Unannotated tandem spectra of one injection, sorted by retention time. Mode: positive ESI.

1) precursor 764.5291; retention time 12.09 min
MZ,I
117.0952,6
175.1369,4
186.1279,4
380.2487,6
389.2536,6
409.2699,9
438.2909,11
438.7939,4
447.2957,7
467.3113,10
467.8134,5
496.3327,10
496.8326,5
505.3348,7
525.3522,9
525.8561,4
554.3733,7
554.8756,4
563.3777,6
583.3963,5
621.4173,5
679.4638,9
737.5029,7
744.8478,10
745.1821,13
745.5157,7
745.8505,4
764.5290,100

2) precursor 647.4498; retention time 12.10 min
MZ,I
117.0947,60
380.2497,59
403.2488,53
409.2708,79
432.2715,52
438.2869,87
447.2937,67
460.3043,60
461.2935,62
467.3116,100
467.8154,56
468.3106,60
489.3222,69
490.3148,70
496.3342,90
496.8352,65
519.3344,79
525.3557,77
525.8554,61
547.3672,52
554.3759,97
555.3684,63
583.3968,61
583.9036,61
609.3859,78
612.4185,61
621.4189,56
645.1840,58

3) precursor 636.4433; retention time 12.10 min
MZ,I
99.0850,32
117.0947,33
226.9555,61
409.2710,42
409.7783,40
410.2590,50
438.2886,55
438.7918,30
439.2804,36
447.2983,40
467.3085,52
467.8094,39
468.3048,52
496.3322,42
496.8360,42
497.3280,42
518.3503,35
525.3504,42
525.8490,30
554.3724,67
555.3719,43
584.8934,35
612.4088,35
621.4193,35
633.9246,42
634.1748,100
634.4277,37
634.9304,37

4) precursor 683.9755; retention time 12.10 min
MZ,I
175.1358,9
233.1787,10
380.2482,10
388.2482,10
409.7720,10
424.2767,10
439.2831,9
496.3325,9
504.3288,9
505.3332,10
519.3395,10
533.3505,13
554.3762,9
555.3662,10
562.3711,10
563.3790,10
583.3967,10
612.4196,9
670.7020,11
670.9536,10
680.7214,17
680.9628,9
681.2252,10
681.4567,62
681.7106,100
681.9604,85
682.2122,31
682.4620,24

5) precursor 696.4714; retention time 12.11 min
MZ,I
89.0639,5
99.0844,6
117.0950,12
175.1380,8
186.1286,5
410.2602,5
424.2736,6
432.2722,5
438.2867,6
453.2947,7
467.3097,5
468.7973,5
475.3007,6
496.3323,8
497.3263,6
504.3292,6
511.3414,7
533.3436,5
540.3580,5
548.3560,5
583.3953,6
606.4001,6
642.4257,5
679.4586,5
681.7084,5
692.9660,8
693.2177,9
696.4713,100

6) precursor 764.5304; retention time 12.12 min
MZ,I
117.0953,7
175.1369,5
186.1289,5
380.2491,6
389.2550,7
409.2706,10
409.7722,5
438.2913,12
438.7914,5
447.2958,8
467.3132,11
467.8148,5
496.3317,10
496.8363,5
505.3365,7
525.3539,9
525.8557,5
554.3749,5
554.8772,4
563.3794,6
583.3947,5
621.4229,6
679.4626,8
737.5029,8
744.8487,6
745.1818,9
745.5188,5
764.5306,100

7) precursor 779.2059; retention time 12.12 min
MZ,I
117.0954,5
175.1371,4
380.2507,4
389.2532,3
402.2610,5
409.2707,7
431.2841,6
433.2802,3
438.2907,6
447.2948,5
460.3024,6
467.3136,6
489.3234,7
496.3336,5
496.8338,3
505.3383,4
518.3473,5
525.3533,5
547.3644,4
554.3755,4
563.3787,4
576.3868,4
621.4199,4
665.4465,4
679.4598,4
723.4916,4
737.5057,5
779.2060,100

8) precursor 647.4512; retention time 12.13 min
MZ,I
115.0805,50
117.0965,79
175.1383,69
403.2561,49
409.2742,73
432.2755,51
438.2935,61
447.2962,75
461.7983,59
467.3089,60
467.8161,55
468.3041,47
490.3185,46
496.3354,99
496.8349,80
505.3346,57
519.3338,70
519.8343,53
525.3538,100
525.8561,62
526.3520,58
547.3695,50
554.3721,75
554.8763,46
577.3756,86
583.3893,85
606.3992,49
609.3813,56

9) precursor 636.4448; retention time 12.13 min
MZ,I
175.1372,43
226.9528,52
388.2494,40
409.2689,100
410.2589,44
438.2907,51
439.2879,47
447.2984,44
467.3104,90
467.8173,41
468.3020,52
496.3366,97
496.8364,49
497.3239,39
505.3416,47
525.3567,86
525.8535,48
526.3475,82
554.3734,100
554.8755,43
555.3751,67
583.3918,68
583.8956,39
584.3960,39
623.4005,41
633.9269,47
634.1811,95
634.4297,69

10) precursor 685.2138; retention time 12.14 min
MZ,I
117.0962,6
175.1364,8
417.2678,6
439.2858,5
446.2911,6
447.2937,5
453.2964,5
467.3083,6
468.3047,6
475.3108,5
489.3245,5
504.3284,7
505.3276,5
511.3370,5
547.3673,5
554.3699,5
555.3671,4
562.3729,5
584.3836,6
591.3926,6
620.4131,5
670.7001,5
681.4482,6
681.7097,19
681.9612,19
682.2097,13
682.4541,7
685.2144,100

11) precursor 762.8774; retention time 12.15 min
MZ,I
117.0957,70
157.1261,38
175.1373,57
186.1281,36
233.1791,33
380.2498,53
389.2549,52
409.2709,85
438.2916,100
438.7935,41
447.2945,76
467.3118,85
467.8142,42
496.3339,75
496.8349,49
505.3371,73
525.3525,65
525.8552,41
554.3723,51
554.8755,36
563.3796,56
583.3939,36
621.4200,71
679.4610,69
737.5041,81
759.5231,56
759.8571,72
760.1923,56

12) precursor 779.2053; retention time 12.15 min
MZ,I
117.0951,5
175.1371,4
186.1287,3
380.2486,3
389.2550,4
402.2635,4
409.2699,6
431.2827,5
433.2804,4
438.2903,6
438.7942,3
447.2952,4
460.3050,6
467.3122,6
489.3234,6
496.3333,6
505.3383,4
518.3454,5
518.8440,3
525.3525,6
547.3640,4
554.3748,4
576.3859,4
665.4469,3
679.4630,4
723.4884,4
737.5009,5
779.2052,100

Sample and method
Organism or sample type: Mus musculus
Acquired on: impact
This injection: treatment: Trypanosoma cruzi infection (CL+Luc); health: Chagas disease (infected); infection phase: post; extract: 50% methanol; latitude and longitude as deposited: 32.84 N, 117.26 W; time: day 35 post-infection; material: feces; method: LC-MS C18 positive ESI, maXis Impact
